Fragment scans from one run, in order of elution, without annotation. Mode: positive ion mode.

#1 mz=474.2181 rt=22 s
strong (>30%): 132.1020
medium (5-30%): 86.0977 127.0399 133.1043 145.0493 163.0600
weak (<5%): 91.0374 97.0265

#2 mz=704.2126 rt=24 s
strong (>30%): 365.1052
medium (5-30%): 163.0599 325.1117 362.0964 366.1076
weak (<5%): 145.0496 353.0931

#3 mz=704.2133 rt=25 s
strong (>30%): 365.1053
medium (5-30%): 163.0600 362.0964 366.1093
weak (<5%): 145.0501 325.1123 353.0909

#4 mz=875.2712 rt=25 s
strong (>30%): 362.0963
medium (5-30%): 353.0906 363.0975 533.1533 533.6547

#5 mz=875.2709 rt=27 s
strong (>30%): 362.0970
medium (5-30%): 363.0988 533.1537 533.6556
weak (<5%): 353.0912

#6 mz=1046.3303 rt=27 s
strong (>30%): 362.0971 533.1550
medium (5-30%): 363.0985 365.1060 533.6552 534.1552
weak (<5%): 325.1112 343.1231

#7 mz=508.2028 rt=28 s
strong (>30%): 120.0802 166.0856
medium (5-30%): 121.0864 149.0589 167.0899 365.1096
weak (<5%): 131.0515

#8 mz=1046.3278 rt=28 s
strong (>30%): 362.0976 533.1542
medium (5-30%): 163.0598 325.1141 343.1227 363.0985 365.1055 533.6562 534.1558
weak (<5%): 366.1065

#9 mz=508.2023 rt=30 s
strong (>30%): 120.0805 166.0864
medium (5-30%): 103.0554 121.0835 149.0580 167.0887 365.1089
weak (<5%): 120.1122 127.0369 131.0496

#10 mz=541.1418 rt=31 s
strong (>30%): 277.0013 397.0432
medium (5-30%): 97.0305 127.0396 145.0548 163.0582 186.9709 228.9785 278.0027 279.0128 288.9984 289.0579 295.0078 337.0192 338.0135 365.1078 379.0306 380.0414

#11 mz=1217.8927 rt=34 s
strong (>30%): 362.0960 533.1528
medium (5-30%): 163.0592 325.1109 343.1233 363.0977 365.1041 533.6592 534.1577 704.2128 704.7123 876.2971
weak (<5%): 360.1484 534.6543

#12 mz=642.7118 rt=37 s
strong (>30%): 362.0980
medium (5-30%): 191.0376 263.0640 272.0655 281.0708 321.0506 353.0880 354.0933 363.1016 365.1066
weak (<5%): 182.0317 344.0866 366.1057 480.1374

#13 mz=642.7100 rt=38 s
strong (>30%): 353.0903 362.0964
medium (5-30%): 182.0303 191.0366 261.0310 263.0576 272.0666 281.0738 301.0970 344.0832 363.0974 365.1069 381.0702
weak (<5%): 200.0427 242.0570 282.0822 345.0869 545.0905

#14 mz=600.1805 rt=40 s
strong (>30%): 480.1366
medium (5-30%): 98.9746 201.0052 261.0245 276.0748 277.0010 279.0359 296.0883 297.0502 321.0524 354.0784 365.1024 381.0790 419.0280 432.1165 462.1379 481.1544 600.1826

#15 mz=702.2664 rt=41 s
strong (>30%): 362.0968
medium (5-30%): 145.0495 163.0602 272.0636 325.1114 353.0924 363.0962 365.1033
weak (<5%): 191.0396 281.0682 343.1266

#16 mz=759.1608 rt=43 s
strong (>30%): 261.0308 279.0379 321.0517 417.0488 435.0564 483.1003 603.1460
medium (5-30%): 287.0096 322.0507 362.0982 365.1014 393.0571 419.0397 436.0581 437.0578 484.1058 543.1317 604.1483

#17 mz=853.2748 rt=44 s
strong (>30%): 511.1640
medium (5-30%): 138.0529 168.0618 186.0771 204.0861 365.1066 483.1092 512.1662 513.1713 535.0725
weak (<5%): 366.1049 448.1254 474.9727 482.9378 511.2366 537.0380 629.0846 751.0269

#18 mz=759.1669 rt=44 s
strong (>30%): 261.0265 279.0392 321.0541 417.0491 435.0555 483.0989 603.1458
medium (5-30%): 237.0251 272.0749 338.1513 340.0399 362.1072 365.1111 393.0756 419.0457 436.0569 437.0625 484.1089

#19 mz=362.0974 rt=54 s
strong (>30%): 97.0283 134.0112 182.0332 191.0386 265.0314
medium (5-30%): 85.0257 98.9770 165.0267 170.9933 173.0060 178.9712 184.9919 200.0488 205.0240 213.0012 231.0150 261.0267 317.9461

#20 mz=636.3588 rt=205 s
strong (>30%): 110.0709 183.1490 208.1065 209.0894 252.1097 294.1807 420.2322 627.3487
medium (5-30%): 205.1172 211.1409 322.1774 365.2141 392.2352 393.2119 560.3497 588.3400 627.8498 630.3708

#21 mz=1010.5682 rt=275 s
strong (>30%): 169.1334 197.1286 205.1180 211.1473 252.1094 268.1689 280.1644 282.1815 298.1769 325.1880 396.2254 426.2340 448.2314 509.3081 572.3292 729.4034 862.4809 863.4756

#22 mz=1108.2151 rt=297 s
strong (>30%): 226.1205 345.1778 436.2549
medium (5-30%): 183.1488 227.1224 230.1114 327.1688 328.1448 346.1879 347.1766 408.2612 423.2407 442.2204 474.3082 632.3972 780.4199 904.0453 1016.6161

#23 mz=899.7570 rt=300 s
strong (>30%): 183.1502 226.1190 244.1647 469.2789 687.3815 687.8816
medium (5-30%): 198.1276 211.1410 217.1346 226.1568 227.1296 323.1754 440.2485 444.2358 511.2924 598.2949 640.8882 893.9968

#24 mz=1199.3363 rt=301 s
strong (>30%): 198.1234 226.1183 436.2569 511.2789 624.3745 687.3815 687.8818 688.3876
medium (5-30%): 211.1445 227.1214 244.1685 309.1526 323.1755 388.1642 408.2593 598.3022 697.3655 1059.6177

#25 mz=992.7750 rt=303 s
strong (>30%): 183.1485 211.1447 226.1188 354.1767 436.2539
medium (5-30%): 101.0720 110.0717 323.1680 327.1674 339.2006 444.2372 507.2221 511.2857 598.2990 624.3723 640.3715 640.8794 753.4425

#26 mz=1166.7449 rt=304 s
strong (>30%): 183.1490 211.1439 226.1194 323.1707 436.2553 1143.6530
medium (5-30%): 309.1591 327.1681 339.2010 354.1772 470.2452 511.2858 598.3004 624.3687 640.3757 697.3657 1016.0737 1059.6215

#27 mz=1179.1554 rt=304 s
strong (>30%): 226.1198 341.1810 436.2519
medium (5-30%): 183.1470 198.1256 211.1441 227.1269 323.1717 342.1825 408.2623 437.2532 511.2887 598.2999 624.3779 788.4098 887.4719 1059.6156 1060.6136

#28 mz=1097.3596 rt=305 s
strong (>30%): 183.1499 198.1236 211.1422 226.1193 323.1729 436.2600 598.2979
medium (5-30%): 101.0699 227.1251 327.1667 339.2026 354.1764 408.2350 511.2913 533.3052 553.3289 624.3673 1059.6257

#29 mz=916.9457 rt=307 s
strong (>30%): 183.1485 211.1433 226.1182 323.1706 354.1773 624.3712 640.3792
medium (5-30%): 110.0715 198.1231 226.1540 327.1651 436.2545 444.2372 507.2219 511.2872 598.3036 640.8790 753.4454

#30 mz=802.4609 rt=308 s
strong (>30%): 115.0862 169.1358 183.1480 197.1244 211.1470 217.1337 226.1183 309.1549
medium (5-30%): 110.0695 129.1004 205.1188 339.1951 354.1758 470.2474 640.3789 641.3760 753.4442 770.4695

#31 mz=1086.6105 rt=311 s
strong (>30%): 183.1492 211.1430 226.1189 268.1284 286.1403 381.2144 399.2251 436.2543 598.2993 624.3715
medium (5-30%): 198.1232 298.1770 323.1699 327.1650 354.1767 507.2281 511.2852 862.4797

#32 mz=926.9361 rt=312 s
strong (>30%): 183.1484 198.1213 211.1444 226.1190 233.1271 354.1817
medium (5-30%): 110.0717 217.1329 268.1331 286.1385 298.1747 323.1747 327.1675 339.1988 381.2153 399.2239 507.2291 604.3342

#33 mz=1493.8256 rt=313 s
strong (>30%): 226.1196 268.1294 286.1411 327.1623 371.2299 381.2131 399.2242 408.2565 436.2556 624.3718
medium (5-30%): 183.1487 227.1184 323.1743 511.2857 697.3610 1059.6101 1060.5753 1293.0427

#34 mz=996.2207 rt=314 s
strong (>30%): 183.1487 211.1433 226.1182 268.1283 286.1398 323.1712 354.1767 624.3693
medium (5-30%): 198.1223 280.1624 327.1664 381.2134 399.2224 436.2557 507.2230 511.2907 598.3037 697.3661

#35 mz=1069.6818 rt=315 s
strong (>30%): 183.1485 211.1418 226.1174 436.2556
medium (5-30%): 198.1220 323.1655 327.1660 339.2004 354.1777 396.2288 440.2494 453.2471 507.2276 511.2870 598.2997 624.3688 640.3752 697.3738

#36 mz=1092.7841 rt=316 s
strong (>30%): 183.1482 211.1439 226.1176 268.1292 323.1682 327.1650 354.1785 381.2180 399.2198 436.2492
medium (5-30%): 252.1084 286.1376 298.1738 371.2306 470.2496 507.2236 511.2895 1060.5980

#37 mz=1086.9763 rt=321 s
strong (>30%): 226.1191 268.1313
medium (5-30%): 129.0711 183.1515 197.1271 198.1199 211.1440 286.1353 323.1699 371.2261 381.2125 399.2254 408.2630 426.2399 436.2540 624.3636 721.4221 862.4854

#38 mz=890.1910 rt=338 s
strong (>30%): 269.1718 644.0129
medium (5-30%): 247.1226 270.1754 318.9903 644.0878 645.0114
weak (<5%): 112.0787 191.0017 219.1346 445.1767 549.3239 579.9142 595.0914 705.8222 727.0834 780.5319 829.4514

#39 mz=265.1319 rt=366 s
strong (>30%): 247.1217 265.1306
medium (5-30%): 211.0973 229.1142 248.1260
weak (<5%): 72.9611 151.0204

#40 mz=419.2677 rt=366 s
strong (>30%): 247.1220 265.1327
medium (5-30%): 211.1008 229.1097 248.1235 266.1386 283.1419
weak (<5%): 212.1030 401.2540

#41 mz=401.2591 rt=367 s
strong (>30%): 247.1206 265.1317
medium (5-30%): 211.1022 229.1128 248.1232 249.1589 266.1346 283.1426
weak (<5%): 385.2703

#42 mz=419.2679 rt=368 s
strong (>30%): 247.1222 265.1313
medium (5-30%): 211.1010 229.1108 248.1264 266.1358 283.1427
weak (<5%): 267.1380

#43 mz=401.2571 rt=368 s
strong (>30%): 229.1127 247.1246 265.1313
medium (5-30%): 151.9830 178.9796 211.0623 211.1003 215.9634 230.1136 248.1259 266.1577 283.1387 320.0934
weak (<5%): 249.1605 265.1744 288.9678 339.0561 361.2093

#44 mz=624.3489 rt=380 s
strong (>30%): 622.0291
medium (5-30%): 540.0068
weak (<5%): 393.9695 455.9877 477.9886 558.0151

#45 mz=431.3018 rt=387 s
strong (>30%): 131.0014 149.0125 167.0238 203.1128 223.0490 257.1438 275.1521 294.1930 331.1789 349.1895
medium (5-30%): 112.0291 183.1772 239.1306 257.2100 276.1533 293.1638 332.1846 350.1952

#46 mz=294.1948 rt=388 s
strong (>30%): 131.0014 149.0143 167.0219 239.1327 257.1416 275.1525
medium (5-30%): 95.0845 100.9921 112.9914 223.0483 240.1376 276.1537 277.1566
weak (<5%): 98.9732 132.0065 154.0175 257.2134 258.1501

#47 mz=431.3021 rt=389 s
strong (>30%): 112.0282 131.0013 149.0137 167.0229 223.0501 275.1510 293.1673 294.1936 331.1790 349.1895
medium (5-30%): 121.0363 203.1095 239.1315 257.1427 257.2136 276.1636 332.1845 350.1970

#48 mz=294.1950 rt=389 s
strong (>30%): 131.0027 167.0215 275.1506
medium (5-30%): 95.0879 107.0868 112.0292 132.0065 135.0207 149.0143 171.0396 223.0504 239.1316 240.1304 257.1449 258.1411 259.1599 271.0878 277.1485

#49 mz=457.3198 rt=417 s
strong (>30%): 275.1529 293.1633
medium (5-30%): 239.1316 257.1422 276.1557 277.1862 294.1654
weak (<5%): 240.1351 258.1455 311.1736

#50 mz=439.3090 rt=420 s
strong (>30%): 275.1519
medium (5-30%): 239.1310 257.1415 276.1576 293.1612 294.1628
weak (<5%): 240.1387

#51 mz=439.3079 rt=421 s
strong (>30%): 275.1535 293.1644
medium (5-30%): 239.1299 257.1444 276.1561 311.1739
weak (<5%): 258.1520

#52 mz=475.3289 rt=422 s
strong (>30%): 275.1527 293.1610
medium (5-30%): 239.1312 257.1468 276.1543
weak (<5%): 258.1451 294.1711 311.1739 318.9830

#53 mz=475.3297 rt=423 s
strong (>30%): 275.1530 293.1638
medium (5-30%): 239.1310 257.1426 276.1576
weak (<5%): 258.1443 311.1757

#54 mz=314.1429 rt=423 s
strong (>30%): 257.1436 275.1512 293.1649
medium (5-30%): 85.9557 109.0755 133.1043 149.0579 239.1325 273.1177 276.1524 277.1800 291.1352 293.1224
weak (<5%): 95.0864 140.0004 243.1216 271.0954 295.2876

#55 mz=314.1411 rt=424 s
strong (>30%): 275.1550
medium (5-30%): 109.0993 149.0604 161.1339 239.1310 253.0935 257.1415 258.1458 276.1567 277.1836 279.1474 291.1161 293.1664
weak (<5%): 99.0093 125.1156 194.0103 269.0892 278.1871

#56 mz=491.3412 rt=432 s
strong (>30%): 283.1595 301.1670
medium (5-30%): 167.0228 184.0748 189.1541 191.0351 207.0150 265.1525 266.1489 267.1638 267.2117 279.0427 284.1602 302.1739 303.1776 304.1894 333.1487 335.2084

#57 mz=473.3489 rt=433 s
strong (>30%): 167.0228 217.1278 223.0491 285.1756 303.1842 322.2257 359.2118 377.2202
medium (5-30%): 112.0293 131.0021 149.0119 267.1651 285.2404 304.1879 321.1928 322.7275 360.2135 378.2218

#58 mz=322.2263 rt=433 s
strong (>30%): 149.0129 267.1624 303.1837
medium (5-30%): 95.0858 131.0004 167.0226 223.0486 268.1633 285.1730 285.2426 286.1795 304.1892
weak (<5%): 103.0754 211.2069 286.2396 287.1788 297.1147 305.1906

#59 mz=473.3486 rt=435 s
strong (>30%): 149.0127 217.1266 223.0479 303.1846 322.2273 359.2092
medium (5-30%): 112.0282 131.0027 167.0224 226.1313 267.1635 285.1745 285.2433 304.1872 321.1951 322.7298 360.2146 377.2191

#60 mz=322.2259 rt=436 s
strong (>30%): 131.0000 149.0113 267.1617 303.1838
medium (5-30%): 97.1032 109.0995 112.0269 123.1184 132.0058 167.0243 223.0494 268.1682 279.1111 283.1551 285.1713 285.2432 286.1722 301.1690

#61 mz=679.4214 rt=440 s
strong (>30%): 303.1840 359.2102 569.4054
medium (5-30%): 267.1591 285.1728 286.1795 304.1924 321.1927 329.2001 339.1963 341.2002 351.2458 375.2461 377.1819 377.2229 551.4102 570.4075 644.4509

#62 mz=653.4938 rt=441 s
strong (>30%): 325.2350 351.2525
medium (5-30%): 180.9727 194.1133 211.2080 267.1656 285.1757 303.1302 310.0828 315.1599 326.2381 349.2333 352.2497 353.2277 369.6927 534.0438 572.2686 622.0239

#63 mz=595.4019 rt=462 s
strong (>30%): 317.1779 335.1894
medium (5-30%): 318.1835 336.1937
weak (<5%): 301.1978 319.1524

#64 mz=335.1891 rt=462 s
strong (>30%): 317.1783 335.1919
medium (5-30%): 143.0030 146.9921 149.0117 154.9639 166.9997 168.0085 174.9874 178.9976 189.0084 191.0368 192.9953 203.0174 245.1086 279.1430 318.1908 333.1501

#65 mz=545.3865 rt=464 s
strong (>30%): 317.1779 335.1892
medium (5-30%): 318.1804 336.1911
weak (<5%): 320.1784 337.1935

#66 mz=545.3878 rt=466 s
strong (>30%): 317.1778 335.1886
medium (5-30%): 318.1830 336.1941
weak (<5%): 319.1999 337.1991 353.2021

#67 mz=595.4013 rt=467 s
strong (>30%): 317.1776 318.1815 335.1900
medium (5-30%): 301.2118 317.2822 319.1843 336.1938 375.1523
weak (<5%): 149.0108 161.0281 293.1880 319.1584 321.1963 324.7607 339.0877 353.2037 378.2713 411.0117

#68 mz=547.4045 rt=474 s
strong (>30%): 293.1793 311.1901 329.2001
medium (5-30%): 312.1926 330.2037
weak (<5%): 294.1803

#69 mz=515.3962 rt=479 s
strong (>30%): 223.0490 231.1410 295.1949 313.2044 331.2141 332.2194 350.2572 387.2437 405.2508
medium (5-30%): 112.0269 131.0042 149.0147 167.0264 194.1252 296.1968 313.2680 349.2237 350.7577

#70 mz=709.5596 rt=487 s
strong (>30%): 353.2655 379.2826
medium (5-30%): 354.2699 380.2842
weak (<5%): 381.2859

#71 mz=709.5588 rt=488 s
strong (>30%): 353.2672 379.2821
medium (5-30%): 354.2668 380.2871

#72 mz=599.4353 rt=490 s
strong (>30%): 319.1953 337.2063
medium (5-30%): 320.1955 338.2076 355.2172 356.2169

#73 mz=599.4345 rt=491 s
strong (>30%): 337.2054
medium (5-30%): 319.1947 338.2092 355.2160
weak (<5%): 320.2007 321.2244

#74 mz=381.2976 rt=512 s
strong (>30%): 170.9947 174.9908 185.0107 189.0054 199.0271 203.0206
medium (5-30%): 130.9990 140.9832 149.0090 157.0145 165.0210 167.0377 176.9858 181.0529 185.0510 187.0036 191.0002 225.0411

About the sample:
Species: Homo sapiens
Instrument: maXis
Study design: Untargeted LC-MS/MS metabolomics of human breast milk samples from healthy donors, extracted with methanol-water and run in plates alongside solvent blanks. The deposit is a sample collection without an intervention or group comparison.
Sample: clinical group: healthy; extract: methanol-water (4:1); material: breast milk; method: positive ESI, C18 RP-UPLC, maXis Impact, 5 uL injection
